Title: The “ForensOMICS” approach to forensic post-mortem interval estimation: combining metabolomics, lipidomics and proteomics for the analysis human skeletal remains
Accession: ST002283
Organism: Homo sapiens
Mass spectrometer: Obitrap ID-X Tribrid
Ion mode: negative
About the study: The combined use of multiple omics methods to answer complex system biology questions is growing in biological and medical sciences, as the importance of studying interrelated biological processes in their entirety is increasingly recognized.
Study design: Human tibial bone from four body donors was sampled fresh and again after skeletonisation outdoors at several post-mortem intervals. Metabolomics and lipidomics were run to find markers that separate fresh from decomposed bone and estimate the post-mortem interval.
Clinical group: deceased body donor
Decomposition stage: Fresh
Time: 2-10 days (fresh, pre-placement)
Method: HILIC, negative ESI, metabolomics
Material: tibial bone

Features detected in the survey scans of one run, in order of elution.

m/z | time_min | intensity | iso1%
953.750 | 8.87 | 1.7e5 | -
875.659 | 8.87 | 1.3e5 | 60
440.886 | 8.87 | 1.1e5 | -
582.878 | 8.87 | 8.9e4 | -
1033.751 | 8.87 | 7.9e4 | -
847.667 | 8.87 | 7.2e4 | 37
814.601 | 8.87 | 5.6e4 | 66
877.551 | 8.87 | 5.2e4 | -
926.730 | 8.87 | 4.3e4 | -
436.875 | 8.87 | 4.0e4 | -
656.581 | 8.87 | 3.9e4 | -
504.862 | 8.87 | 3.8e4 | -
508.874 | 8.88 | 8.8e4 | -
846.666 | 8.88 | 8.0e4 | -
845.608 | 8.88 | 6.1e4 | 41
841.621 | 8.88 | 4.1e4 | -
798.509 | 8.88 | 3.9e4 | -
879.692 | 8.89 | 8.4e4 | -
576.861 | 8.89 | 6.5e4 | -
650.865 | 8.89 | 4.7e4 | -
1046.753 | 8.89 | 4.2e4 | -
1058.693 | 8.90 | 1.3e5 | 66
985.690 | 8.90 | 5.5e4 | -
814.639 | 8.90 | 5.1e4 | -
664.586 | 8.90 | 3.9e4 | -
979.764 | 8.91 | 2.0e5 | -
368.888 | 8.91 | 5.5e4 | -
880.694 | 8.92 | 5.3e4 | -
710.583 | 8.94 | 4.5e4 | 56
614.526 | 8.94 | 4.0e4 | -
986.744 | 8.94 | 3.9e4 | -
791.603 | 8.95 | 4.5e4 | -
1123.603 | 8.96 | 9.3e4 | 52
838.610 | 8.96 | 8.3e4 | -
511.173 | 8.96 | 7.0e4 | -
1129.619 | 8.96 | 6.5e4 | 56
1005.600 | 8.96 | 4.4e4 | 66
1061.632 | 8.97 | 1.6e5 | 75
904.692 | 8.97 | 1.4e5 | -
983.616 | 8.97 | 1.2e5 | 44
617.352 | 8.97 | 1.2e5 | 46
858.575 | 8.97 | 9.7e4 | 38
858.753 | 8.97 | 5.9e4 | -
1039.637 | 8.97 | 4.8e4 | 66
1191.589 | 8.97 | 4.4e4 | -
690.390 | 8.97 | 3.9e4 | -
1055.615 | 8.98 | 2.2e5 | 46
874.661 | 8.98 | 9.9e4 | -
909.637 | 8.98 | 9.8e4 | 74
797.603 | 8.98 | 6.2e4 | 69
941.631 | 8.98 | 5.4e4 | 78
747.610 | 8.98 | 5.3e4 | -
931.614 | 8.98 | 4.6e4 | 73
909.698 | 8.98 | 3.8e4 | -
761.569 | 8.99 | 8.9e4 | 60
864.821 | 8.99 | 5.5e4 | 63
850.605 | 8.99 | 4.2e4 | -
963.750 | 9.00 | 2.0e5 | 63
834.616 | 9.00 | 1.1e5 | -
1019.774 | 9.00 | 9.3e4 | 75
779.630 | 9.01 | 7.5e4 | -
870.666 | 9.01 | 6.1e4 | 62
1103.606 | 9.01 | 4.9e4 | -
1050.746 | 9.01 | 3.9e4 | -
833.612 | 9.02 | 1.2e5 | -
1030.603 | 9.02 | 5.6e4 | -
889.614 | 9.03 | 1.3e5 | 57
769.620 | 9.03 | 1.1e5 | 69
650.570 | 9.03 | 1.1e5 | 42
1166.773 | 9.03 | 7.4e4 | 66
945.637 | 9.03 | 7.0e4 | -
957.601 | 9.03 | 4.4e4 | -
1029.600 | 9.04 | 1.0e5 | -
842.640 | 9.04 | 1.0e5 | -
1097.587 | 9.04 | 4.8e4 | -
744.583 | 9.05 | 1.2e5 | 27
1035.617 | 9.05 | 1.0e5 | 53
827.616 | 9.05 | 8.0e4 | 48
927.611 | 9.05 | 6.7e4 | 49
527.287 | 9.05 | 5.2e4 | -
946.641 | 9.05 | 4.9e4 | -
908.639 | 9.05 | 4.0e4 | -
774.484 | 9.06 | 2.1e5 | 38
1017.757 | 9.06 | 1.5e5 | -
685.422 | 9.06 | 1.4e5 | -
996.719 | 9.06 | 8.3e4 | -
864.661 | 9.06 | 7.7e4 | -
980.748 | 9.06 | 7.5e4 | -
1123.911 | 9.06 | 6.9e4 | 85
719.566 | 9.06 | 6.6e4 | -
930.613 | 9.06 | 5.9e4 | -
1045.820 | 9.06 | 4.1e4 | 87
880.659 | 9.07 | 1.3e5 | -
1013.725 | 9.07 | 1.1e5 | -
945.740 | 9.07 | 9.1e4 | -
843.667 | 9.07 | 4.5e4 | -
583.213 | 9.07 | 4.0e4 | -
629.489 | 9.09 | 1.5e5 | 35
1081.705 | 9.09 | 1.1e5 | 54
915.699 | 9.09 | 9.3e4 | 77
